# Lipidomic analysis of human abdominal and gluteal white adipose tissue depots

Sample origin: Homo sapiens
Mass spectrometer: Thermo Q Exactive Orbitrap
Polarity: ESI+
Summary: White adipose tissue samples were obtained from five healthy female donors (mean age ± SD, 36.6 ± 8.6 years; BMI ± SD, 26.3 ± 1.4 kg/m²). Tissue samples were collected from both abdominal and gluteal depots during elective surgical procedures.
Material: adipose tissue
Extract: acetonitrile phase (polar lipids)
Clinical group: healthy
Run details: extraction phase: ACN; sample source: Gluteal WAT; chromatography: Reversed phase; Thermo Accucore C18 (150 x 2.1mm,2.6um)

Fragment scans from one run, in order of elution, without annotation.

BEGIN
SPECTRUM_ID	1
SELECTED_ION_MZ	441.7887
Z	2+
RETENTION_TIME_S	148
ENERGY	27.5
mass/charge	I(rel)
65.6420	22
71.0864	18
81.0707	22
85.1019	12
89.0604	36
102.0919	91
121.0652	16
123.1172	66
133.0863	29
165.0916	14
184.1337	13
184.1703	12
202.1078	38
216.1235	95
220.9350	17
234.1780	19
284.1863	19
284.6838	40
285.1831	13
291.1942	12
334.7282	100
335.2300	22
357.1479	22
391.7443	18
441.7886	34
485.2870	26
585.3757	25
699.4073	14
END

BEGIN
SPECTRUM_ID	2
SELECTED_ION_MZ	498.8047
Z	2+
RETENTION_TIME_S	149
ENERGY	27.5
mass/charge	I(rel)
81.0705	11
84.0814	10
89.0604	16
90.9773	8
96.9640	18
123.1173	46
133.0861	10
158.9642	12
159.0655	8
164.9208	53
166.1595	6
171.0812	12
184.1334	13
202.1078	36
216.1235	100
226.9519	10
284.1867	13
284.6838	36
285.1843	9
291.1938	18
294.8795	20
298.2013	7
362.8664	11
391.7443	42
392.2466	7
485.2871	13
498.8040	9
699.4076	17
END

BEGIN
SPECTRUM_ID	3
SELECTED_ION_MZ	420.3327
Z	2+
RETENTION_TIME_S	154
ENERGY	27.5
mass/charge	I(rel)
66.3649	26
71.0862	11
80.9485	17
83.0862	15
89.0604	58
90.9774	10
95.0862	22
96.9641	14
107.0863	11
109.1017	17
121.1016	20
123.1172	28
133.0864	38
135.1172	100
140.1436	13
151.0970	20
153.1277	20
164.9210	19
171.1383	12
177.1123	13
191.1798	45
195.1232	89
202.1075	28
212.1652	14
216.1235	38
294.8787	22
312.7150	20
313.2167	28
END

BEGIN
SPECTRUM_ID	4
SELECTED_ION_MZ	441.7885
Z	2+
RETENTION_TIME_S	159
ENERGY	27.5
mass/charge	I(rel)
65.8758	24
81.0706	21
89.0604	17
90.9773	17
102.0919	100
123.1172	67
133.0862	13
159.0655	10
184.1335	17
184.1700	20
202.1078	38
216.1235	97
220.9350	24
234.1777	19
250.1549	10
284.1862	25
284.6838	38
285.1847	17
288.9221	13
291.1937	14
334.7281	89
335.2299	26
357.1474	30
391.7443	23
441.7888	38
485.2871	19
585.3756	26
699.4080	12
END

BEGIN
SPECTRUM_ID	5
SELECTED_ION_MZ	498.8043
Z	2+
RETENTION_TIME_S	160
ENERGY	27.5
mass/charge	I(rel)
81.0706	14
84.0813	8
89.0602	7
90.9774	13
96.9630	8
123.1173	42
133.0863	6
158.9643	14
159.0654	12
164.9209	72
176.0921	7
202.1078	32
216.1234	100
226.9518	19
242.1389	7
250.1547	7
284.1860	11
284.6837	39
285.1830	8
291.1937	13
294.8793	26
298.2018	7
362.8664	9
391.7443	36
392.2462	9
485.2864	13
498.8030	7
699.4091	17
END

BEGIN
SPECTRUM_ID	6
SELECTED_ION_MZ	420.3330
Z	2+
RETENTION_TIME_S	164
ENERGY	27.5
mass/charge	I(rel)
65.6275	13
65.6294	59
80.9486	15
83.0862	16
89.0604	28
95.0860	16
96.9636	30
107.0861	16
109.1017	16
121.1016	21
123.1172	39
133.0864	33
135.1172	100
149.1329	12
151.0967	18
153.1278	27
164.9210	12
171.1257	12
171.1381	15
191.1799	38
195.1230	96
202.1077	31
212.1648	18
216.1235	45
294.8796	25
312.7154	35
313.2166	33
313.7191	12
END

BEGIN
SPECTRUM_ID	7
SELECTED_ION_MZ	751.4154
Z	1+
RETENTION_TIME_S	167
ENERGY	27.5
mass/charge	I(rel)
333.1676	1
370.1999	1
441.2371	3
473.2268	1
677.3395	1
695.3528	7
751.4154	100
END

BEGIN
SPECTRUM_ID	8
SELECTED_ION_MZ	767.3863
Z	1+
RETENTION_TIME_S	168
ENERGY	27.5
mass/charge	I(rel)
89.0605	1
96.9633	2
227.9189	1
233.2155	1
478.0748	1
571.2635	2
613.5291	1
649.1019	1
665.3402	1
711.3372	1
734.3914	2
749.4005	4
767.3894	100
END

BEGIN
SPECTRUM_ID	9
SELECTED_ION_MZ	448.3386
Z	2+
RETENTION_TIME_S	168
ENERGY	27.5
mass/charge	I(rel)
65.7744	6
89.0604	11
90.9773	3
96.9636	2
107.9673	2
133.0862	10
149.1176	2
158.9643	2
164.9209	3
177.1126	4
219.1748	100
230.2482	39
294.8788	3
306.8523	4
END

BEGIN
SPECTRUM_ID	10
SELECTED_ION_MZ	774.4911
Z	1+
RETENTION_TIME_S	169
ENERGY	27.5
mass/charge	I(rel)
65.9371	3
141.0660	5
159.0767	20
181.0499	3
209.1177	14
219.1019	2
237.1126	100
259.1696	7
265.1805	4
293.1752	47
307.1294	9
363.1920	9
395.1840	2
451.2451	9
561.2457	2
617.3090	3
END

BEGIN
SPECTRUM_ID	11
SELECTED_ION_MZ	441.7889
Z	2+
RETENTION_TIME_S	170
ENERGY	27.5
mass/charge	I(rel)
65.7515	13
65.7535	17
81.0706	16
84.0815	15
90.9772	18
96.9633	13
102.0919	95
123.1173	76
159.0656	11
184.1337	14
184.1700	16
202.1078	42
216.1235	100
220.9351	27
234.1777	30
284.1860	19
284.6838	47
285.1850	14
288.9225	16
291.1937	14
334.7281	98
335.2299	30
357.1477	33
391.7431	15
441.7890	51
485.2874	26
585.3758	32
699.4084	14
END

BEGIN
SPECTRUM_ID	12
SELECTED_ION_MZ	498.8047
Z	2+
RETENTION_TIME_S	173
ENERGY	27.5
mass/charge	I(rel)
81.0706	9
84.0815	10
89.0603	10
90.9773	15
96.9641	21
123.1173	41
133.0864	7
158.9646	18
159.0653	12
164.9208	83
184.0733	5
184.1336	9
202.1079	31
216.1235	100
226.9520	23
250.1550	7
284.1862	10
284.6838	44
285.1831	9
291.1941	11
294.8789	32
298.2021	8
362.8659	13
371.1629	6
391.7440	45
485.2867	16
498.8031	10
699.4086	14
END

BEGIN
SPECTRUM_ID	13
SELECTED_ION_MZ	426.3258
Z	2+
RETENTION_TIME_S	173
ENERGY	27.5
mass/charge	I(rel)
65.5953	53
65.5971	8
80.9486	12
85.1017	9
89.0604	90
90.0638	14
90.9773	13
96.9628	22
107.0709	9
123.1174	10
133.0863	100
134.0896	15
135.0905	8
149.1176	16
164.9210	26
177.1126	28
184.1339	10
202.1076	9
222.8799	12
232.9079	8
239.1497	13
240.1528	14
241.1545	21
284.6836	8
306.8519	41
326.3076	8
358.1511	18
366.1986	8
END

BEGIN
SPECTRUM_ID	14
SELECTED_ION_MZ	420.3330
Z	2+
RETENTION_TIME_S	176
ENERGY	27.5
mass/charge	I(rel)
66.3640	8
66.3660	21
80.9485	9
81.0706	9
83.0864	18
89.0603	25
90.9773	13
95.0861	24
107.0861	20
109.1016	15
121.1017	25
123.1173	28
133.0864	25
135.1172	83
149.1329	16
151.0967	17
153.1278	17
164.9207	18
171.1260	10
171.1382	15
191.1798	40
195.1231	100
202.1081	15
209.1900	10
216.1236	35
294.8787	18
312.7151	25
313.2164	18
END

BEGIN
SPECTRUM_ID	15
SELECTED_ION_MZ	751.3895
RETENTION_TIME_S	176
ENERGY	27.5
mass/charge	I(rel)
96.9633	1
253.0806	1
441.2371	2
457.2325	3
473.2281	1
500.2495	1
513.2575	1
514.2651	1
666.3506	1
676.3685	1
677.3431	1
694.3416	1
695.3516	2
703.3922	1
718.4174	7
733.4008	1
751.3959	100
END

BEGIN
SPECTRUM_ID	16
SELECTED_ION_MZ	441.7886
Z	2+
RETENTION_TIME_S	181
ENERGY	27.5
mass/charge	I(rel)
81.0706	17
84.0815	10
90.9773	20
96.9640	21
102.0919	81
123.1173	63
159.0656	10
184.1337	21
184.1700	16
202.1078	40
216.1234	100
220.9349	28
234.1781	18
245.1504	8
284.1860	22
284.6839	36
285.1844	12
288.9223	21
291.1937	11
334.7281	81
335.2300	27
357.1478	25
385.2704	9
391.7445	18
441.7888	41
485.2877	19
585.3765	29
699.4070	12
END

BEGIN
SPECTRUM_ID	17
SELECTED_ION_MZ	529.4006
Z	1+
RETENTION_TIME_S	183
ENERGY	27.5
mass/charge	I(rel)
86.0971	5
184.0738	100
END

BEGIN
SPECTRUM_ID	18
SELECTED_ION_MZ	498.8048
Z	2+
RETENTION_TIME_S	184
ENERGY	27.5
mass/charge	I(rel)
81.0706	11
84.0815	9
89.0604	7
90.9772	14
123.1172	36
158.9644	21
159.0656	7
164.9209	82
184.0738	29
184.1337	10
185.0772	13
202.1078	26
216.1234	100
217.1273	9
226.9517	22
250.1549	8
284.1855	11
284.6836	27
285.1834	8
291.1935	11
294.8793	28
298.2022	7
362.8661	14
391.7438	35
392.2459	8
485.2882	15
498.8036	13
699.4085	11
END

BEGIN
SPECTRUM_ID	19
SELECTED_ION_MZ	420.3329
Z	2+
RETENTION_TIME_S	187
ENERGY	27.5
mass/charge	I(rel)
60.0817	14
66.3655	18
66.3675	13
80.9485	16
83.0862	17
89.0604	32
95.0861	21
96.9645	14
107.0860	15
109.1016	18
121.1017	19
123.1173	37
133.0864	29
135.1172	93
151.0969	13
153.1279	12
158.9643	13
164.9209	17
171.1385	15
191.1797	40
195.1231	100
202.1074	23
216.1238	25
284.8503	13
294.8793	17
312.7153	27
313.2167	30
341.2439	10
END

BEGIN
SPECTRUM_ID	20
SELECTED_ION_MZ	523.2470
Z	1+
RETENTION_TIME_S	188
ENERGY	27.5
mass/charge	I(rel)
86.0971	4
96.9641	3
184.0738	100
185.0772	25
523.2469	36
END

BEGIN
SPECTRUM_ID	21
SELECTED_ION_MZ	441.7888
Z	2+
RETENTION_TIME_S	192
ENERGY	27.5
mass/charge	I(rel)
65.6378	41
81.0707	19
84.0814	12
90.9773	20
96.9631	15
102.0919	94
123.1172	75
159.0657	10
184.1334	13
184.1699	14
193.1391	12
202.1077	34
216.1235	100
220.9350	28
234.1780	18
284.1859	23
284.6837	52
285.1850	16
288.9221	14
291.1939	13
334.7280	77
335.2294	26
357.1473	37
391.7433	29
441.7884	28
485.2862	21
585.3765	22
699.4055	10
END

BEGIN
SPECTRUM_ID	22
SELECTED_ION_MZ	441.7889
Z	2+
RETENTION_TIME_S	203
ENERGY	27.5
mass/charge	I(rel)
66.4005	23
81.0706	20
84.0815	13
90.9773	26
102.0919	94
107.9674	12
123.1173	74
159.0657	9
184.1335	12
184.1702	19
202.1081	40
216.1235	100
220.9350	28
234.1781	29
245.1506	8
284.1867	25
284.6838	38
285.1843	18
288.9226	14
334.7281	89
335.2296	28
357.1473	41
391.7445	23
441.7894	41
485.2860	16
585.3749	37
628.4178	10
699.4105	16
END

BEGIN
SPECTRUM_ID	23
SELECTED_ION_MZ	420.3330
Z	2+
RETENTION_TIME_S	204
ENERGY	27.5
mass/charge	I(rel)
60.0817	31
66.3643	13
66.3663	32
69.0707	9
83.0862	15
89.0604	35
90.9773	13
95.0861	29
96.9632	15
107.0861	22
109.1017	17
121.1017	24
123.1172	20
133.0864	28
135.1171	91
149.1325	10
151.0966	27
153.1277	18
171.1261	11
171.1384	31
191.1796	38
195.1231	100
202.1079	36
209.1905	16
216.1239	28
294.8787	10
312.7151	25
313.2166	16
END

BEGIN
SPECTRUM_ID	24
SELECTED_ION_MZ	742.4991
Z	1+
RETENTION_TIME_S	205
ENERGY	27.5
mass/charge	I(rel)
96.9645	3
107.0496	2
141.0661	5
159.0768	31
307.1294	100
325.1400	14
363.1919	7
455.1823	14
473.1931	47
END

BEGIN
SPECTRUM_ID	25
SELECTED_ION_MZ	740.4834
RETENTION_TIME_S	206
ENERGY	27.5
mass/charge	I(rel)
203.1071	3
259.1699	100
307.1294	2
END

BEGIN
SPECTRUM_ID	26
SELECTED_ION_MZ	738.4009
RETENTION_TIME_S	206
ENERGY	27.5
mass/charge	I(rel)
82.0421	1
82.0451	2
96.9638	2
102.8538	1
131.0530	1
133.1012	1
141.0714	1
199.9284	1
215.9349	1
259.1707	1
275.0381	1
382.2611	1
619.4781	1
738.4037	100
END

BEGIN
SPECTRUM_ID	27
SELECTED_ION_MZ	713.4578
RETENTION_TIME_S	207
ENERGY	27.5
mass/charge	I(rel)
159.0768	2
203.1071	4
259.1698	100
260.1731	70
307.1294	3
END

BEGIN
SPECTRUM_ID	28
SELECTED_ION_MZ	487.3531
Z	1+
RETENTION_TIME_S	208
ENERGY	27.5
mass/charge	I(rel)
62.0609	15
97.1017	2
155.0107	4
173.0213	2
315.3392	7
346.3340	100
END

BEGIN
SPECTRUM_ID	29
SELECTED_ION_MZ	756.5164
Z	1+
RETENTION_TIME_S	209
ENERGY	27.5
mass/charge	I(rel)
59.0613	44
60.0565	46
60.0817	100
96.9643	3
307.1294	2
END

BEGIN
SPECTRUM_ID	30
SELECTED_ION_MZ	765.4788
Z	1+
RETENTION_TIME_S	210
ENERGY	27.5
mass/charge	I(rel)
69.0456	100
96.9638	3
END
